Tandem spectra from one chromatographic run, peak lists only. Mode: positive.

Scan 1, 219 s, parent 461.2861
strong (>30%): 110.0693 223.1533 251.1483 263.1372 360.1897
medium (5-30%): 157.0940 169.1334 178.1321 197.1249 206.1278 229.1530 264.1407 348.1940 361.1918

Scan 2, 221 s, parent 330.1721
strong (>30%): 120.0805 143.1160 171.1108 217.1315 245.1127
medium (5-30%): 141.1009 148.0565 169.0964 169.1304 218.1343 225.0965 227.1006 246.1221 268.1620

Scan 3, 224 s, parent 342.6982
strong (>30%): 86.0940 213.0882 215.1380 243.1332
medium (5-30%): 102.0565 110.0716 140.1398 183.1461 197.1290 230.1154 231.1114 244.1390 285.1096 314.2034

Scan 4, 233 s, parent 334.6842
strong (>30%): 156.1004 167.0800 201.1225 229.1550 309.1396
medium (5-30%): 125.0701 141.0986 183.1486 184.1085 195.0734 202.1227 212.1026 213.1010 239.1388

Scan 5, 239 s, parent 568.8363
strong (>30%): 226.1166 230.1122 468.2442
medium (5-30%): 129.0995 133.0594 198.1218 213.0857 231.1143 339.2007 469.2486
weak (<5%): 227.1181 243.1351 340.2035 553.3340

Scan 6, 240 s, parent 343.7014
strong (>30%): 112.0860 155.0804 169.1090 186.1337 197.1019 214.1270 229.1526
medium (5-30%): 120.0784 127.0863 154.0959 157.1062 215.1284 217.1294 311.1808

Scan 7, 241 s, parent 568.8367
strong (>30%): 226.1169 230.1118 468.2444
medium (5-30%): 129.0998 133.0591 198.1230 213.0856 231.1144 243.1370 339.2013 469.2512
weak (<5%): 227.1203 340.2058 440.2488

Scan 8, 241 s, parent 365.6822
strong (>30%): 147.1125 167.0812 217.1317 244.1646
medium (5-30%): 84.0791 104.0531 120.0794 122.0589 129.1004 130.0860 168.0805 226.1546 245.1260 245.1663

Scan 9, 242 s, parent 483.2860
strong (>30%): 215.1369
medium (5-30%): 155.0821 169.1330 183.1485 195.1105 211.1407 216.1413 230.1123 272.1563 294.1819 308.1964 391.2332 409.2412 426.2682

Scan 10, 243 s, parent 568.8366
strong (>30%): 226.1179 230.1122
medium (5-30%): 129.1009 133.0598 198.1215 213.0852 227.1237 231.1129 243.1328 339.2026 468.2485 469.2526
weak (<5%): 340.2046 553.3398

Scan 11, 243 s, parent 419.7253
strong (>30%): 155.0804 183.1479 213.0870 217.1331 230.1127 245.1276 252.1337 337.2239
medium (5-30%): 127.0845 133.0585 156.0822 240.1696 365.2149 399.2010

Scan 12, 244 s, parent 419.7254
strong (>30%): 155.0804 183.1486 213.0854 217.1320 230.1124 245.1274 337.2230
medium (5-30%): 120.0797 133.0580 240.1685 252.1342 302.1476 365.2166 399.2026

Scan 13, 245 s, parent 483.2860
strong (>30%): 183.1471 211.1424 215.1367
medium (5-30%): 169.1336 195.1094 196.1114 284.1185 294.1792 308.1940 312.1943 365.2096 391.2352 409.2439 427.2693

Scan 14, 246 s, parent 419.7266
strong (>30%): 155.0805 183.1477 213.0859 217.1323 230.1126 245.1289 252.1337 337.2235
medium (5-30%): 120.0801 127.0856 133.0581 240.1659 365.2221 399.2003

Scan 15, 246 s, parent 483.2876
strong (>30%): 215.1381
medium (5-30%): 126.0540 126.0947 183.1240 183.1480 195.1150 211.1456 212.1053 216.1406 230.1122 308.1970 312.1899 391.2356 409.2433

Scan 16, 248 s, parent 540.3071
strong (>30%): 200.1380 215.1376
medium (5-30%): 141.0986 155.1157 183.1119 183.1459 195.1098 211.1412 216.1411 228.1330 308.1971 391.2348 409.2453 537.3041

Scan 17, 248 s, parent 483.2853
strong (>30%): 183.1466 215.1368
medium (5-30%): 169.1327 211.1423 212.1015 212.1417 216.1416 230.1129 272.1354 294.1821 308.1958 312.1907 391.2305 409.2445

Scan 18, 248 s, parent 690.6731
strong (>30%): 331.1599 428.2129
medium (5-30%): 120.0805 195.1106 226.1176 269.1048 278.1482 323.1685 363.1760 380.1703 397.1621 429.2155 673.3434 682.3513

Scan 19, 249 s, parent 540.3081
strong (>30%): 200.1368 215.1371
medium (5-30%): 155.1160 183.1107 183.1480 195.1124 211.1425 216.1403 228.1348 308.1940 312.1871 391.2332 409.2448 537.2958

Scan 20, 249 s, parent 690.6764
strong (>30%): 226.1169 269.1042 323.1723 331.1585 428.2123
medium (5-30%): 120.0795 278.1470 380.1696 397.1627 429.2137 526.2687 673.3403 682.3502 682.8512

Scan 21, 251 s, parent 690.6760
strong (>30%): 226.1159 323.1716 331.1591 428.2122
medium (5-30%): 120.0771 229.1514 269.1028 278.1458 380.1646 395.2282 429.2136 673.3400 682.3542 682.8533

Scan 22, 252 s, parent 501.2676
strong (>30%): 136.0743 169.1322 181.0949 215.1382 292.1275
medium (5-30%): 127.0862 155.0796 197.1270 216.1400 258.1084 272.1601 310.2137 338.1303 421.1729

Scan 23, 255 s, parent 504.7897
strong (>30%): 213.0852 226.1166 230.1118 468.2433
medium (5-30%): 169.1326 197.1265 198.1219 215.1367 229.1521 325.1852 339.2006 371.1895 438.2661 440.2494

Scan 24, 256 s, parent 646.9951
strong (>30%): 120.0797 226.1165 266.1216 315.1501 331.1589 363.1757 419.7162 428.2122 536.2460 616.8305
medium (5-30%): 296.1559 395.2272 567.3012 628.2927

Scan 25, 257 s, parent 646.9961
strong (>30%): 120.0783 226.1166 235.1148 266.1212 323.1665 331.1595 363.1756 395.2319 428.2126 429.2126 558.2933 616.8276 617.3281 628.2918

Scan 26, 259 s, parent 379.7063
strong (>30%): 199.1058 217.1320 227.1014 245.1272
medium (5-30%): 120.0791 141.1000 143.1151 171.1111 183.1103 197.1280 218.1354 229.1159 268.1634 344.1793

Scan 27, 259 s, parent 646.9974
strong (>30%): 195.1111 226.1163 230.1133 235.1198 266.1230 331.1580 363.1723 395.2340 419.7178 428.2127 536.2468 616.8264 644.3090
medium (5-30%): 341.1814

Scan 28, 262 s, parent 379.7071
strong (>30%): 120.0792 199.1067 217.1324 245.1270
medium (5-30%): 141.1038 143.1167 169.0973 171.1110 183.1123 218.1362 227.1032 229.1152 268.1639 344.1834

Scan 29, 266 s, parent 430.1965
strong (>30%): 380.6651 381.1618 430.1997
medium (5-30%): 173.1267 251.1253 252.1133 261.1276 287.1565 310.1602 316.1401 317.1409 330.1451 381.6674 423.1892

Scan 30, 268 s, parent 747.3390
strong (>30%): 244.1643 357.1087 747.3381
medium (5-30%): 147.1127 155.0772 211.1424 217.1351 226.1538 229.1538 232.0625 245.1673 341.1849 358.1127 428.2137

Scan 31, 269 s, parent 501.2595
strong (>30%): 155.0777 183.1471 213.0866 230.1083 337.2187
medium (5-30%): 120.0794 136.0717 173.1207 204.1396 217.1319 240.1672 245.1236 252.1311 261.1251

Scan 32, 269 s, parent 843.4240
strong (>30%): 843.4285
medium (5-30%): 744.3540
weak (<5%): 215.1399 226.1187 230.1091 326.2052 447.2251 514.2868 552.2930 603.3420 604.3733 745.3743 841.4259 841.4533

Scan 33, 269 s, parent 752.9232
strong (>30%): 215.1372 340.1607
medium (5-30%): 216.1432 226.1174 230.1114 316.1858 409.2420 453.2422 522.2692 635.3478 636.3436 638.3458 653.3667 654.3708

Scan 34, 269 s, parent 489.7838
strong (>30%): 173.1265 226.1186 229.1529 326.2105 340.1582
medium (5-30%): 115.0842 116.0653 134.0677 198.1275 247.1524 327.2103 341.1638 425.2524 453.2500

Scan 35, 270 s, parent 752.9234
strong (>30%): 215.1370 340.1591 453.2456
medium (5-30%): 216.1398 226.1171 230.1111 308.1993 316.1850 425.2489 540.2684 635.3502 638.3496 653.3602 654.3625

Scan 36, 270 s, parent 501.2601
strong (>30%): 155.0801 230.1107
medium (5-30%): 133.0599 173.1275 183.1495 213.0851 215.1379 233.1290 240.1694 245.1299 261.1226 337.2220 340.1627 399.1994

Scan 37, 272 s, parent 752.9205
strong (>30%): 215.1396 340.1668 453.2476
medium (5-30%): 216.1451 226.1196 308.1985 316.1857 341.1644 425.2539 537.3019 635.3467 636.3401 638.3502 653.3584

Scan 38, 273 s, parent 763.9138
strong (>30%): 215.1377 226.1173 340.1589 663.8552
medium (5-30%): 173.1292 198.1205 216.1424 229.1477 316.1847 357.2063 453.2438 653.3638 664.3563 664.8617

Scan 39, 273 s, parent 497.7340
strong (>30%): 116.0702 136.0757 230.0777 233.1251 358.1424
medium (5-30%): 120.0760 185.0531 231.1118 243.1091 244.0924 247.1037 261.1204 328.1230 359.1186

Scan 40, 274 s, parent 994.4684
strong (>30%): 261.1215 376.1859 505.2052 618.2858 619.2809 994.4539
medium (5-30%): 233.1254 358.1338 377.1882 489.2715 601.2689 620.2820 878.4073 879.3886

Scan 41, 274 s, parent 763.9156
strong (>30%): 215.1371 226.1155 340.1615 663.8510 664.3523
medium (5-30%): 173.1272 216.1406 244.1280 316.1817 357.2136 453.2382 635.3498 638.3438 653.3638

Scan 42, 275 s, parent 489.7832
strong (>30%): 173.1262 226.1177 229.1517 230.1574 326.2051 340.1616
medium (5-30%): 115.0848 134.0666 183.1453 198.1233 243.1027 341.1590 425.2546 453.2498

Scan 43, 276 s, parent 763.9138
strong (>30%): 215.1366 226.1166 340.1592 357.2099 663.8597 664.3597
medium (5-30%): 173.1250 198.1270 216.1394 244.1269 316.1884 453.2490 653.3620 763.9143

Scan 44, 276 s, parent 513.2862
strong (>30%): 245.1141 342.1805 455.2637
medium (5-30%): 120.0792 167.1161 171.1476 195.1110 199.1407 217.1316 246.1195 358.2112 427.2679 456.2651 472.2878

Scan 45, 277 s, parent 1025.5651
strong (>30%): 583.3234 781.4604 827.4298 828.4338 1025.5635
medium (5-30%): 245.1119 342.1790 373.1702 455.2657 584.3256 653.4043 782.4636 829.4367
weak (<5%): 783.4645

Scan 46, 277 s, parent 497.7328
strong (>30%): 116.0684 136.0728 230.0757 233.1300 358.1377
medium (5-30%): 101.0678 120.0794 202.0795 226.0788 229.1549 231.0598 231.1088 248.0860 359.1177

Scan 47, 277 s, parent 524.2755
strong (>30%): 171.1478 245.1127 376.6837 425.2065 425.7078
medium (5-30%): 199.1431 217.1321 342.1800 377.1782 426.2103 455.2638 472.2871 480.2539 508.2443

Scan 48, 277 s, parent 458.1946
strong (>30%): 229.1520
medium (5-30%): 84.0762 136.0734 202.0535 230.1563 244.1198 296.1337 300.1237 308.1185 341.1720 360.1804
weak (<5%): 139.0599 167.0875 178.0591

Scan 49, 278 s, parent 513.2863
strong (>30%): 217.1310 245.1137 342.1793 455.2625
medium (5-30%): 120.0788 171.1469 195.1107 209.0898 246.1181 343.1824 358.2098 427.2687 456.2670 472.2890

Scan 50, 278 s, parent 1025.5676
strong (>30%): 583.3234 781.4599 827.4297 828.4322 1025.5619
medium (5-30%): 245.1115 342.1806 373.1702 455.2651 584.3276 653.4019 782.4630 829.4355
weak (<5%): 783.4666

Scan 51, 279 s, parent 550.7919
strong (>30%): 230.1120 337.2224
medium (5-30%): 136.0736 155.0793 183.1474 213.0863 217.1332 231.1147 235.1424 245.1262 252.1325 338.2251 365.2167 399.2018

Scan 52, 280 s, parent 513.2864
strong (>30%): 217.1320 245.1145 342.1805 455.2645
medium (5-30%): 120.0791 167.1178 171.1480 195.1118 246.1190 343.1840 358.2123 427.2676 456.2678 472.2890

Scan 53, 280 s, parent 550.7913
strong (>30%): 230.1116 337.2213
medium (5-30%): 136.0741 155.0794 183.1480 213.0851 217.1320 231.1154 235.1434 240.1703 245.1260 252.1337 263.1364 365.2159

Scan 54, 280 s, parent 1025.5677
strong (>30%): 583.3274 781.4633 827.4342 828.4348 1025.5692
medium (5-30%): 245.1156 342.1804 373.1711 455.2657 584.3296 653.4028 782.4633 829.4358
weak (<5%): 783.4710

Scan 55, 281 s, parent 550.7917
strong (>30%): 136.0742 230.1116 337.2200
medium (5-30%): 155.0797 183.1459 213.0840 217.1331 231.1149 235.1426 240.1692 245.1272 252.1320 263.1369 365.2169

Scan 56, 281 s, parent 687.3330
strong (>30%): 229.1533
medium (5-30%): 167.0797 184.1064 185.0910 189.0852 212.1013 217.0805 230.1562 288.1173 309.1424 440.2484 516.2072 534.2192 647.3072

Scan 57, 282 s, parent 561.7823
strong (>30%): 136.0732 183.1467 217.1316 230.1107 235.1431 337.2268 365.2181
medium (5-30%): 155.0782 213.0873 218.1364 231.1213 236.1501 245.1280 263.1388

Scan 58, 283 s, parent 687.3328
strong (>30%): 229.1541
medium (5-30%): 167.0803 185.0917 189.0878 212.1037 217.0815 230.1554 288.1173 309.1414 440.2509 516.2109 534.2234 535.2281
weak (<5%): 195.0736

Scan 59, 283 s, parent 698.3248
strong (>30%): 217.0803 229.1535
medium (5-30%): 167.0831 185.0891 189.0858 212.1027 230.1531 288.1198 309.1434 440.2494 441.2542 462.2281 534.2224 554.7667

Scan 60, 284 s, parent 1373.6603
strong (>30%): 229.1524 440.2523 934.4219 935.4224 1373.6427
medium (5-30%): 212.1020 441.2536 534.2187 647.2982 821.3356 822.3303 916.3983 917.4225 1145.5078

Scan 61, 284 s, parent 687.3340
strong (>30%): 229.1541
medium (5-30%): 167.0805 183.1480 185.0912 189.0855 212.1022 217.0805 230.1553 288.1173 309.1472 314.1460 440.2471 534.2236 535.2224

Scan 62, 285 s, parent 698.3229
strong (>30%): 217.0782 229.1529
medium (5-30%): 167.0801 171.0765 185.0890 189.0865 212.1041 230.1591 245.1236 288.1188 310.1451 440.2444 462.2329 554.7659

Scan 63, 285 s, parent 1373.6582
strong (>30%): 229.1535 440.2411 934.4191 935.4118 1373.6600
medium (5-30%): 212.1108 441.2569 534.2249 821.3339 822.3436 906.4251 916.4142 936.4230 1145.4846

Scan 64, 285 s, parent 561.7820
strong (>30%): 120.0785 136.0744 217.1310 230.1122 235.1419 263.1356
medium (5-30%): 155.0825 183.1459 245.1228 252.1338 337.2181 365.2203 399.1893 527.2921

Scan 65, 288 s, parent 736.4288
strong (>30%): 213.1241 217.1315 245.1276 360.1914
medium (5-30%): 116.0721 136.0728 185.1637 213.1587 214.1268 218.1381 263.1399 361.1950 408.1936 523.2687

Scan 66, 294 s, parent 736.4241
strong (>30%): 183.1474 213.1219 217.1312 245.1259 360.1908
medium (5-30%): 116.0674 136.0758 211.1386 213.1581 218.1319 229.1538 230.1121 261.1212 263.1360

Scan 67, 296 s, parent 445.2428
strong (>30%): 136.0755 217.1340 229.1543 245.1282
medium (5-30%): 120.0807 127.0891 137.0778 155.0811 230.1582 235.1448 263.1405 286.1763 383.2292 399.2028

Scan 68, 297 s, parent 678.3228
strong (>30%): 229.1518 534.2188
medium (5-30%): 185.0902 199.0722 212.0995 213.1232 230.1582 235.1033 309.1480 341.1625 401.1786 440.2576 629.2803 647.3151

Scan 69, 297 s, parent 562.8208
strong (>30%): 120.0787 171.1470 199.1057 217.1314 227.1006 229.1164 245.1261 342.1781 344.1786 358.2101 427.2679 455.2638 472.2897 555.3263

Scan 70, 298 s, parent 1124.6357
strong (>30%): 583.3235 781.4603 926.4975 927.4997 1124.6316
medium (5-30%): 342.1810 344.1784 455.2646 472.2397 584.3254 653.3993 782.4621 783.4656 928.5043

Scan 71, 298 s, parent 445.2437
strong (>30%): 136.0737 217.1305 229.1518 245.1261
medium (5-30%): 120.0782 127.0855 155.0785 230.1590 235.1404 263.1362 286.1729 302.1488 383.2280 399.2033

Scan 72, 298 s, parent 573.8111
strong (>30%): 171.1483 217.1316 227.1022 344.1827 455.2672 474.7513 475.2515
medium (5-30%): 120.0794 199.1084 199.1450 245.1234 342.1797 426.2235 475.7556

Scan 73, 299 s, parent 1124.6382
strong (>30%): 583.3248 781.4649 926.5011 927.5049 1124.6403
medium (5-30%): 342.1812 344.1818 455.2653 472.2407 584.3268 653.4058 682.3955 782.4647 928.5090

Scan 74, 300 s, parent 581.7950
strong (>30%): 171.1467 396.2146 433.1978 482.7292 523.7474 532.2558 532.7631 581.7977
medium (5-30%): 332.6822 368.6719 419.2188 424.6916 509.2620 533.2667

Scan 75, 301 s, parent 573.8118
strong (>30%): 171.1480 227.1029 245.1296 344.1799 426.2158 455.2687 474.7472 475.2491
medium (5-30%): 199.1077 199.1418 217.1316 229.1186 342.1854 472.2912

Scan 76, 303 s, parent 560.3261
strong (>30%): 120.0769 171.1472 199.1064 217.1321 227.1011 229.1151 245.1263 342.1811 344.1802 427.2689 455.2657 472.2921
medium (5-30%): 358.2110 456.2673

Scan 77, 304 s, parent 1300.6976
strong (>30%): 594.3224 595.3248 1300.6934
medium (5-30%): 230.1081 300.2007 337.2236 365.2209 609.3463 707.3653 838.4536 839.4633 1001.5059 1071.5880 1072.5804

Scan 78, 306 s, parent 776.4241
strong (>30%): 230.1127 245.1107 583.3284 725.4193
medium (5-30%): 120.0788 197.1273 244.1298 246.1126 280.1615 298.1791 331.1586 338.1332 428.2138 455.2726

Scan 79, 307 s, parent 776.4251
strong (>30%): 245.1115
medium (5-30%): 197.1249 230.1115 246.1149 296.1929 331.1614 342.1839 455.2590 583.3260 584.3262 626.3513 707.4122 708.4182 725.4208

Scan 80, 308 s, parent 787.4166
strong (>30%): 245.1149
medium (5-30%): 119.0809 169.1356 195.0783 197.1298 212.1075 230.1223 246.1160 296.1909 331.1671 395.2677 583.3333 626.3527 644.0385

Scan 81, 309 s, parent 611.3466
strong (>30%): 197.1277 245.1129
medium (5-30%): 120.0816 169.1326 195.1150 217.1310 246.1143 296.1966 342.1791 395.2704 455.2628 492.3195 583.3143 584.3128

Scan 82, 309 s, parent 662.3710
strong (>30%): 245.1105
medium (5-30%): 181.0936 197.1262 199.1063 246.1148 296.1919 297.1835 298.1743 342.1765 397.2425 455.2640 496.3098 583.3273 584.3277

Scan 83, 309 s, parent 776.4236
strong (>30%): 245.1092
medium (5-30%): 197.1214 230.1124 296.1926 331.1620 342.1845 395.2795 428.2043 455.2626 583.3224 626.3504 707.4023 725.4189 726.4344

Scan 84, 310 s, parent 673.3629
strong (>30%): 245.1127 473.2736
medium (5-30%): 171.1533 197.1237 199.1071 217.1295 296.1908 298.1778 360.1855 376.2251 397.2401 474.2803 496.3161 583.2985

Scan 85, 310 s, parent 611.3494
strong (>30%): 197.1260 245.1115 296.1956 342.1795
medium (5-30%): 120.0811 148.0586 169.1322 217.1310 246.1164 455.2596 472.2841 555.3228 583.3265 584.3273

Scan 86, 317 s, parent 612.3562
strong (>30%): 171.1466 199.1072 199.1435 227.0991 245.1208 342.1737 344.1780 455.2658 583.3215
medium (5-30%): 217.1347 229.1196 345.1819 427.2654 584.3182

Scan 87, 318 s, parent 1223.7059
strong (>30%): 583.3245 880.5309 881.5206 926.5056 927.5062 1223.7095
medium (5-30%): 342.1738 455.2523 682.3962 752.4797 753.4781 754.4691 882.5154 928.5007

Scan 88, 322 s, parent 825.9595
strong (>30%): 344.1800 583.3309 725.4252
medium (5-30%): 197.1266 199.1052 227.1029 230.1134 296.1964 455.2636 584.3282 608.3401 707.4123 708.4100 726.4219

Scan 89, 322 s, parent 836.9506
strong (>30%): 199.1063 230.1113 331.1603 344.1808 583.3273 725.4263
medium (5-30%): 227.0985 296.1950 345.1837 384.1870 395.2652 397.2340 455.2710 707.3965

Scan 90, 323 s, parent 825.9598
strong (>30%): 227.1008 230.1125 344.1806 583.3254 725.4197
medium (5-30%): 197.1246 199.1064 229.1143 296.1953 331.1568 342.1835 455.2631 584.3205 707.4099

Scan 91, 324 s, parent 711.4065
strong (>30%): 227.1012 344.1798 397.2453
medium (5-30%): 199.1076 229.1183 245.1198 247.1240 298.1738 345.1817 455.2614 496.3083 583.3336 584.3171 622.0267

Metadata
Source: Staphylococcus aureus
Mass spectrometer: impact
Strain: D592
Time: 3.00 h
Medium: RPMI + 10% LB
Method: positive polarity, MS2
Project: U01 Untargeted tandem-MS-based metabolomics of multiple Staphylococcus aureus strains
